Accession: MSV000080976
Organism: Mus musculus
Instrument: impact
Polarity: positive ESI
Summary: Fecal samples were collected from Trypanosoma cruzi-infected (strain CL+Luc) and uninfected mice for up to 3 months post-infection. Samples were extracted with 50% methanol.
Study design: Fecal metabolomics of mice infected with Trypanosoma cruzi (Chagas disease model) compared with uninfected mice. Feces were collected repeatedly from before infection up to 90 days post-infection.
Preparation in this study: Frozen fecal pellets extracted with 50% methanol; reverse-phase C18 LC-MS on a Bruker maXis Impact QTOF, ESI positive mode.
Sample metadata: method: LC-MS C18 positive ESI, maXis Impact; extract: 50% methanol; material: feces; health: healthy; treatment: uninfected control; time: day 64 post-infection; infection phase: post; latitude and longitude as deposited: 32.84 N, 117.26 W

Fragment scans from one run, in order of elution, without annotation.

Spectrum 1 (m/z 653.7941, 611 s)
117.095 ; intensité 70
157.126 ; intensité 37
175.137 ; intensité 53
233.178 ; intensité 36
313.201 ; intensité 35
331.211 ; intensité 32
347.206 ; intensité 35
380.249 ; intensité 46
388.245 ; intensité 36
389.253 ; intensité 78
405.247 ; intensité 55
409.267 ; intensité 40
417.265 ; intensité 52
438.291 ; intensité 39
446.286 ; intensité 57
446.790 ; intensité 34
447.293 ; intensité 100
463.290 ; intensité 51
467.311 ; intensité 36
475.308 ; intensité 47
504.325 ; intensité 49
505.336 ; intensité 97
521.332 ; intensité 41
563.376 ; intensité 82
564.380 ; intensité 32
579.371 ; intensité 43
621.417 ; intensité 69
637.411 ; intensité 54

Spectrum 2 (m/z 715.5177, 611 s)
87.050 ; intensité 28
99.085 ; intensité 41
115.080 ; intensité 34
117.096 ; intensité 100
133.090 ; intensité 36
157.126 ; intensité 48
175.137 ; intensité 96
177.116 ; intensité 29
186.128 ; intensité 29
233.179 ; intensité 47
363.201 ; intensité 20
389.254 ; intensité 41
421.242 ; intensité 23
425.263 ; intensité 23
447.292 ; intensité 48
454.284 ; intensité 23
461.294 ; intensité 21
491.320 ; intensité 23
505.335 ; intensité 38
512.328 ; intensité 21
563.379 ; intensité 36
621.420 ; intensité 28
653.408 ; intensité 27
665.443 ; intensité 20
679.459 ; intensité 39
711.453 ; intensité 36
712.142 ; intensité 37
712.472 ; intensité 35

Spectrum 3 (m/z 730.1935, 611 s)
99.085 ; intensité 42
115.080 ; intensité 32
117.095 ; intensité 100
133.090 ; intensité 34
157.126 ; intensité 65
175.137 ; intensité 74
186.127 ; intensité 27
233.179 ; intensité 48
331.209 ; intensité 23
349.185 ; intensité 32
389.250 ; intensité 56
407.225 ; intensité 25
409.272 ; intensité 22
418.258 ; intensité 27
447.292 ; intensité 74
476.299 ; intensité 27
505.333 ; intensité 78
523.312 ; intensité 23
534.339 ; intensité 27
563.371 ; intensité 62
581.353 ; intensité 23
621.416 ; intensité 59
639.395 ; intensité 33
679.459 ; intensité 56
697.438 ; intensité 43
726.481 ; intensité 45
726.816 ; intensité 49
727.150 ; intensité 39

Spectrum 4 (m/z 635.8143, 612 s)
99.085 ; intensité 30
117.096 ; intensité 90
157.127 ; intensité 33
175.137 ; intensité 63
233.178 ; intensité 34
313.201 ; intensité 37
331.210 ; intensité 29
361.222 ; intensité 43
371.244 ; intensité 28
380.249 ; intensité 35
389.252 ; intensité 80
395.254 ; intensité 41
409.269 ; intensité 33
419.263 ; intensité 61
424.276 ; intensité 43
438.290 ; intensité 36
447.295 ; intensité 100
448.299 ; intensité 28
453.296 ; intensité 44
467.310 ; intensité 29
477.304 ; intensité 65
482.316 ; intensité 42
505.336 ; intensité 82
511.336 ; intensité 36
535.346 ; intensité 50
563.378 ; intensité 72
593.389 ; intensité 53
621.419 ; intensité 65

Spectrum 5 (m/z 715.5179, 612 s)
87.050 ; intensité 28
99.085 ; intensité 38
115.080 ; intensité 33
117.096 ; intensité 100
133.090 ; intensité 31
157.127 ; intensité 41
175.137 ; intensité 61
177.117 ; intensité 22
233.178 ; intensité 33
313.201 ; intensité 22
389.254 ; intensité 41
421.243 ; intensité 27
425.266 ; intensité 22
447.295 ; intensité 50
454.286 ; intensité 21
479.284 ; intensité 24
491.321 ; intensité 20
505.336 ; intensité 46
537.326 ; intensité 21
563.379 ; intensité 51
595.368 ; intensité 26
621.420 ; intensité 38
653.411 ; intensité 26
679.463 ; intensité 44
711.452 ; intensité 34
711.805 ; intensité 24
712.142 ; intensité 33
712.474 ; intensité 34

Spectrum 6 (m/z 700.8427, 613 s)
87.049 ; intensité 29
99.086 ; intensité 42
115.080 ; intensité 52
117.096 ; intensité 100
133.091 ; intensité 52
157.127 ; intensité 46
175.137 ; intensité 95
233.179 ; intensité 56
389.254 ; intensité 59
433.281 ; intensité 32
447.295 ; intensité 64
461.293 ; intensité 29
477.305 ; intensité 29
490.317 ; intensité 29
491.317 ; intensité 30
505.338 ; intensité 55
549.361 ; intensité 30
563.379 ; intensité 44
609.383 ; intensité 30
621.422 ; intensité 45
637.413 ; intensité 27
651.431 ; intensité 31
667.427 ; intensité 40
679.461 ; intensité 38
681.440 ; intensité 28
695.456 ; intensité 28
697.466 ; intensité 48
697.801 ; intensité 39

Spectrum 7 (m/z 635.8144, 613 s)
99.085 ; intensité 33
115.081 ; intensité 29
117.096 ; intensité 86
157.109 ; intensité 27
157.125 ; intensité 36
175.137 ; intensité 53
186.129 ; intensité 30
233.178 ; intensité 32
313.201 ; intensité 34
361.223 ; intensité 44
380.249 ; intensité 33
389.254 ; intensité 77
395.253 ; intensité 42
409.272 ; intensité 33
419.264 ; intensité 58
424.275 ; intensité 43
438.292 ; intensité 36
447.295 ; intensité 100
453.296 ; intensité 49
477.306 ; intensité 58
482.318 ; intensité 45
491.319 ; intensité 26
505.337 ; intensité 92
511.339 ; intensité 35
535.346 ; intensité 52
563.379 ; intensité 79
593.388 ; intensité 67
621.418 ; intensité 73

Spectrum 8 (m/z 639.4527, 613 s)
117.096 ; intensité 65
175.137 ; intensité 41
233.177 ; intensité 27
313.203 ; intensité 40
331.212 ; intensité 34
361.222 ; intensité 36
366.232 ; intensité 36
380.249 ; intensité 48
389.253 ; intensité 91
395.255 ; intensité 35
409.269 ; intensité 46
419.263 ; intensité 55
424.274 ; intensité 55
438.292 ; intensité 41
447.295 ; intensité 100
448.299 ; intensité 30
453.297 ; intensité 52
467.312 ; intensité 31
477.306 ; intensité 50
482.317 ; intensité 53
482.818 ; intensité 37
505.336 ; intensité 74
511.336 ; intensité 33
535.348 ; intensité 49
563.378 ; intensité 75
593.388 ; intensité 54
621.421 ; intensité 74
622.424 ; intensité 29

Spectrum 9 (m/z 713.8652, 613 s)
99.086 ; intensité 26
115.080 ; intensité 23
117.095 ; intensité 80
133.090 ; intensité 33
157.126 ; intensité 35
175.137 ; intensité 64
186.129 ; intensité 23
233.179 ; intensité 38
363.203 ; intensité 22
389.252 ; intensité 41
396.244 ; intensité 27
409.269 ; intensité 24
425.266 ; intensité 29
438.292 ; intensité 25
447.295 ; intensité 61
454.286 ; intensité 30
483.307 ; intensité 25
505.336 ; intensité 58
512.329 ; intensité 32
541.352 ; intensité 25
563.378 ; intensité 51
595.368 ; intensité 25
621.420 ; intensité 51
653.410 ; intensité 32
679.461 ; intensité 48
711.467 ; intensité 100
711.806 ; intensité 96
712.143 ; intensité 59

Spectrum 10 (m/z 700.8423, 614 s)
99.085 ; intensité 48
115.080 ; intensité 38
117.096 ; intensité 100
133.090 ; intensité 43
157.127 ; intensité 50
175.137 ; intensité 76
233.178 ; intensité 39
313.201 ; intensité 30
377.218 ; intensité 35
389.253 ; intensité 48
403.252 ; intensité 32
432.275 ; intensité 32
433.280 ; intensité 31
435.258 ; intensité 34
447.294 ; intensité 64
461.294 ; intensité 32
490.314 ; intensité 34
505.336 ; intensité 53
519.334 ; intensité 34
549.362 ; intensité 35
551.342 ; intensité 31
563.379 ; intensité 54
607.404 ; intensité 32
609.386 ; intensité 37
621.421 ; intensité 57
667.425 ; intensité 42
679.463 ; intensité 54
697.470 ; intensité 36

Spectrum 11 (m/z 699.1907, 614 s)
87.050 ; intensité 26
99.085 ; intensité 46
115.080 ; intensité 35
117.096 ; intensité 100
133.090 ; intensité 42
151.090 ; intensité 32
157.126 ; intensité 49
175.138 ; intensité 71
233.179 ; intensité 49
377.219 ; intensité 26
389.253 ; intensité 54
409.269 ; intensité 26
432.272 ; intensité 35
433.280 ; intensité 26
447.297 ; intensité 66
461.294 ; intensité 41
490.318 ; intensité 33
505.337 ; intensité 55
519.335 ; intensité 30
548.354 ; intensité 27
563.377 ; intensité 45
609.384 ; intensité 34
621.420 ; intensité 53
667.426 ; intensité 43
679.463 ; intensité 53
696.797 ; intensité 70
697.132 ; intensité 82
697.468 ; intensité 61

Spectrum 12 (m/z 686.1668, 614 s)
87.049 ; intensité 28
99.086 ; intensité 28
115.080 ; intensité 32
117.096 ; intensité 100
133.090 ; intensité 28
157.126 ; intensité 46
175.137 ; intensité 84
233.178 ; intensité 40
361.223 ; intensité 27
389.251 ; intensité 45
391.234 ; intensité 33
419.264 ; intensité 28
433.280 ; intensité 30
447.295 ; intensité 62
449.274 ; intensité 28
468.303 ; intensité 29
477.305 ; intensité 36
505.337 ; intensité 45
563.376 ; intensité 37
593.389 ; intensité 28
607.403 ; intensité 27
621.417 ; intensité 35
651.434 ; intensité 35
679.461 ; intensité 37
681.443 ; intensité 31
682.789 ; intensité 31
683.128 ; intensité 53
683.460 ; intensité 33
